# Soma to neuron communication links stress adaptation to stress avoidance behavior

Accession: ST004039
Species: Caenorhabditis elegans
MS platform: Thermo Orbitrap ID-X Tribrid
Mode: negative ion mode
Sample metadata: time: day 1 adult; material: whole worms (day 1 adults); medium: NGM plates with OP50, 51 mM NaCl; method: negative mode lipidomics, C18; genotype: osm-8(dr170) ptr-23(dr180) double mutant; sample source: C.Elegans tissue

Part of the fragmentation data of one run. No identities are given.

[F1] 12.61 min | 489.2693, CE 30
57.0343 34
59.0138 100
62.8881 29
87.0089 67
97.0640 34
99.0448 43
284.0883 36
378.7068 34
489.2737 83

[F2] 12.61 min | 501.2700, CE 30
59.0138 100
113.0605 37
145.9186 33
329.8993 35
377.8603 32

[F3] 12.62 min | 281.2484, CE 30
165.2475 2
281.2484 100

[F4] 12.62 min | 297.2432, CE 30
77.9357 3
297.2435 100

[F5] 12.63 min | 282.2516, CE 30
118.0877 7
162.1247 6
219.9380 7
259.9879 7
282.2520 100

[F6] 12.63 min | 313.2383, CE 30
59.0138 100
87.0089 32
91.0221 65
292.9955 16
313.2402 89

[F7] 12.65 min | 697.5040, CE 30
92.8831 91
110.8778 100
297.1038 92
338.3641 89
517.4409 80

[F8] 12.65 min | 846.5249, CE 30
135.8864 2
140.0113 4
185.1176 3
196.0387 3
203.1817 4
257.2270 16
283.2642 62
284.2688 6
301.2170 100
302.2227 7
462.3059 3
480.3118 11
764.5235 27
765.5283 3

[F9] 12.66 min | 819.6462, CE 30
240.9176 71
288.7907 69
295.2665 100
541.0515 69
711.2795 76
768.3486 80

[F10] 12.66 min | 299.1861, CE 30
59.0138 64
87.0090 59
299.1893 100

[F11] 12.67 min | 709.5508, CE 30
196.0370 3
241.2173 28
288.2926 100
289.2959 6
373.2681 3
438.2632 3
709.5591 9

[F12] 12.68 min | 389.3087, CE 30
57.0344 5
59.0138 100
87.0086 7
329.1602 5

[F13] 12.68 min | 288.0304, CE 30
59.0138 100
185.9630 6
203.9727 10
227.9730 14
228.9813 4

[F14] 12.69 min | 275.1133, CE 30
59.0139 100
99.0447 47
270.7686 42
275.1159 69

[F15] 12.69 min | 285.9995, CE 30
59.0140 100
232.7594 28

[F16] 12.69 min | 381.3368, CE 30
66.0749 15
113.4922 16
143.1010 15
196.6206 20
381.3391 100

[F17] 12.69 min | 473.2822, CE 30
59.0138 36
64.8829 6
87.0089 8
107.1014 7
473.2822 100

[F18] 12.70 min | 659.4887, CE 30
71.5424 100
88.6290 80
91.0392 89
100.8311 79
348.8320 91
443.7237 85

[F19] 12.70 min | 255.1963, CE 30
87.0083 11
255.1969 100

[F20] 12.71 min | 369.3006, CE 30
52.4955 50
57.4883 50
58.1700 56
59.0139 100
59.8577 47
116.3266 51
241.8816 50

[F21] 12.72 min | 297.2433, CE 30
59.0139 5
297.2436 100

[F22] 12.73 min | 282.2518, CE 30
54.9059 7
83.0503 9
93.0060 7
99.0450 9
168.7921 7
282.2518 100

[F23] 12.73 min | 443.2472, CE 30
59.0139 56
82.9496 13
359.1536 100
427.2155 63

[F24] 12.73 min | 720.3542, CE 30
105.0296 73
144.1421 81
155.2009 81
698.8975 100

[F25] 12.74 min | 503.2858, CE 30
54.9185 35
59.0138 100
95.9725 40
113.0613 47
208.1066 40
243.1241 39
268.0912 40

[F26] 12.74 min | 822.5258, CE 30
168.0438 26
255.2337 36
279.2313 10
301.2207 11
305.2487 100
306.2535 12
399.4375 9
486.9377 8
740.5340 11
747.6038 27
748.6064 43
789.7718 9

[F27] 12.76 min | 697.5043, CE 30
253.2191 100
343.8271 98
498.3490 93
561.2584 83

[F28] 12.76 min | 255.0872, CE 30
254.2181 1
255.0867 1
255.1238 1
255.1624 1
255.1968 12
255.2324 100
255.2595 1

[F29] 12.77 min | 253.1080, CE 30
209.1547 100

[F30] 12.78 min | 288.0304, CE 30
59.0138 100
185.9633 6
203.9725 12
227.9734 18
228.9821 4

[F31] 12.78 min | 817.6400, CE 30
103.9932 14
186.1723 13
241.2169 23
254.3093 13
267.2328 100
269.2486 72
281.2491 17
295.0401 14
295.2639 67
359.2585 12
744.5524 73

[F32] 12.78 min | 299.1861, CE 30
57.9443 29
59.0140 75
87.0086 41
95.0501 21
107.9342 21
175.9610 23
217.0066 33
281.2145 28
299.1888 100

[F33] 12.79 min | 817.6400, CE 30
91.9903 16
168.0449 17
241.2178 23
267.2324 100
268.2375 70
269.2476 77
270.2523 50
295.2636 90
296.2673 70
309.2786 15
690.5479 15
745.5546 71

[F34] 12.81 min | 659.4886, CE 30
81.1208 99
309.9861 87
405.9288 88
632.4456 100

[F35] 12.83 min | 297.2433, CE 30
59.0139 5
297.2430 100

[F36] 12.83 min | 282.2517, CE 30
54.7324 6
58.7938 7
63.6445 6
65.3454 6
67.0897 8
282.2522 100

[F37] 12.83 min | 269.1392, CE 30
59.0135 100

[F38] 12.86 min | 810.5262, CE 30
88.1056 2
269.2485 30
269.2822 3
279.2329 100
280.2373 7
281.2472 3
283.2680 2
453.3100 2
466.2948 7
728.5251 29
729.5218 3
746.5281 3

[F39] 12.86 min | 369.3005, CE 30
59.0139 100
66.0274 73
154.9736 54
177.8108 75
274.2833 60
351.2902 62

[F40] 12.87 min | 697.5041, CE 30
136.9960 67
253.2155 100
269.0598 70
270.2420 77
312.2603 73
358.7842 67
457.4001 75
485.8808 77

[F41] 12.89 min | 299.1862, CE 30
59.0138 69
87.0092 54
217.0012 41
260.8091 33
268.9061 36
299.1892 100

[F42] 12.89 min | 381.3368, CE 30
166.8866 16
181.9276 14
248.2926 14
347.2755 16
381.3364 100

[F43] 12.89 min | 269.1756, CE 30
252.0519 56
269.1771 100

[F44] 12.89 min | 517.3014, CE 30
59.0139 99
61.9882 100
311.8711 91
419.5071 86

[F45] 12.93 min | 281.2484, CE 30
237.1857 1
281.2485 100

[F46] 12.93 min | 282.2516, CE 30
54.4858 7
58.7813 8
65.3561 9
151.2706 8
162.2245 8
163.0462 8
282.2516 100

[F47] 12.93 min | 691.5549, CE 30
140.0126 6
181.0585 2
241.1852 4
241.2171 100
242.2204 65
242.2515 3
243.2251 2
269.2484 60
270.2518 56
270.2866 4
466.2952 2
467.2971 4
607.1711 2

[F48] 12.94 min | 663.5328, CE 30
85.9276 91
129.0555 95
179.3682 100

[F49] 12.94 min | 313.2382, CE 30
59.0138 100
87.0088 17
91.0219 35
112.0424 16
313.2404 71

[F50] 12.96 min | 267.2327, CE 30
267.1292 7
267.1987 13
267.2326 100
267.2654 8

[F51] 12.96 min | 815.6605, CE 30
143.0708 38
281.2501 100
282.2520 90
295.2656 72

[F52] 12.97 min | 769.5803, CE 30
84.9824 37
141.0171 100
201.8412 35
726.5865 41

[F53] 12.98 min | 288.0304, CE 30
59.0138 100
185.9630 4
203.9727 12
227.9736 16
228.9817 3

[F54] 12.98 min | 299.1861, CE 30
56.0275 27
59.0139 72
87.0091 70
91.8695 28
179.0893 30
299.1887 100

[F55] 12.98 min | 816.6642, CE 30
130.3891 60
165.2344 64
248.9897 59
267.2340 100
730.5016 61

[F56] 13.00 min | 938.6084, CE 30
103.1272 5
111.0042 4
141.0168 100
191.2274 4
279.2337 6
807.8373 4

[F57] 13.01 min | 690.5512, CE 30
172.1096 3
196.0384 5
240.8921 3
241.2172 100
242.2221 5
269.2488 58
270.2524 5
466.2929 4

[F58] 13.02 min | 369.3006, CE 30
120.1035 21
185.1544 21
282.9620 24
369.2985 100

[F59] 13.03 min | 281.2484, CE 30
237.1856 1
281.2486 100

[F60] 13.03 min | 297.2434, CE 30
220.8054 3
297.2433 100

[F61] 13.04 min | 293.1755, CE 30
69.0097 26
83.1139 26
193.1603 100
249.1843 54
293.1776 54

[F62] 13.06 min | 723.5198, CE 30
270.2220 100
451.9723 91
502.9268 89
569.4855 89
620.8684 97
632.4860 88

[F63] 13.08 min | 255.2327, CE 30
87.0086 1
255.2324 100

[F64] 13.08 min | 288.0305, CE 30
59.0138 100
185.9632 5
203.9726 10
227.9734 13
228.9805 3

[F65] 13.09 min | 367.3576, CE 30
51.3006 88
53.5641 100
56.4222 87
57.0911 97
241.6063 94
312.4688 94

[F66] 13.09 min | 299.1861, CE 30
57.0347 26
59.0139 55
87.0089 54
110.0510 29
242.2043 28
299.1900 100

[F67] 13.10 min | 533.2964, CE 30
59.0138 100
97.0662 52
311.2967 45
316.3260 37

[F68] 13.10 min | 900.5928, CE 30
141.0170 100
233.8508 10
381.5143 12
391.5156 11
667.5593 12

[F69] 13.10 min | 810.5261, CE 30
148.1035 5
166.1049 4
267.2331 100
268.2365 6
281.2495 44
303.2330 31
447.3243 5
634.1478 5
728.5198 22

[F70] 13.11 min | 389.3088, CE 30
59.0138 100
87.0085 6
113.0611 5
363.4231 5

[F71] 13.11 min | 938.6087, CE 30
141.0167 100
203.6667 11
807.3456 13

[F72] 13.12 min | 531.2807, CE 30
58.9113 80
59.0139 100
173.0952 76
290.9560 90

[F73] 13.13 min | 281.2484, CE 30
237.1867 1
281.2485 100

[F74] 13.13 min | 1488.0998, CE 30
255.2346 14
267.2326 100
268.2367 19
281.2484 33
282.2508 8
484.2264 4
702.5151 8
703.5170 9
728.5283 19
729.5317 11
841.3621 5

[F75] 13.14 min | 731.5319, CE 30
267.2328 62
268.2365 100
269.2393 45
270.2433 25
281.2493 31
282.2512 53
283.2542 38
284.2593 16
486.0154 11
731.5374 18

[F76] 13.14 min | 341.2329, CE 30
57.0345 54
59.0137 55
96.1054 42
97.0665 43
341.2310 100

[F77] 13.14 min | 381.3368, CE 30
248.1531 16
292.7894 19
381.3372 100

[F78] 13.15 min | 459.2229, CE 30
59.0138 100
100.9323 20
293.8604 24
446.8311 25
459.2297 58

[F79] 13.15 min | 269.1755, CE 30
59.0139 53
269.1770 100

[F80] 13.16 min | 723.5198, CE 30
89.8290 91
92.6538 93
397.1454 100

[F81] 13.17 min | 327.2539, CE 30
59.0140 54
78.0691 22
113.0612 26
327.2563 100

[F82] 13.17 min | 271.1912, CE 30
271.1184 100
271.1545 47
271.1921 79
271.2254 35

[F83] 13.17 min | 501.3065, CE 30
59.0138 100
61.1578 25
73.1150 22
112.4762 25
134.5316 21
183.6983 25
293.8831 24
462.5702 24

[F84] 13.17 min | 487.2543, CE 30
59.0138 100
72.9153 35
127.0750 34
209.8485 35
468.2108 35

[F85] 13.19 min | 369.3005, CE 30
59.0140 42
60.0272 29
369.3004 100

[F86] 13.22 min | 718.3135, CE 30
77.6188 94
116.7053 98
120.1931 94
127.8799 91
215.7369 91
258.4234 79
479.9791 100

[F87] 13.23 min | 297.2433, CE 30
59.0139 6
297.2433 100

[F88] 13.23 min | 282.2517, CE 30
61.1500 6
133.4883 7
141.0779 6
282.2513 100

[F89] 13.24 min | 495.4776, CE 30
55.4897 13
89.3427 14
111.6558 14
112.7416 14
151.4971 15
495.4821 100

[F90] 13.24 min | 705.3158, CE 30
127.9563 14
561.2024 58
629.2668 77
645.2963 100

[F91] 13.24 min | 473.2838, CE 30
51.4217 8
59.0138 45
59.5395 9
85.7038 7
297.5251 8
473.2828 100
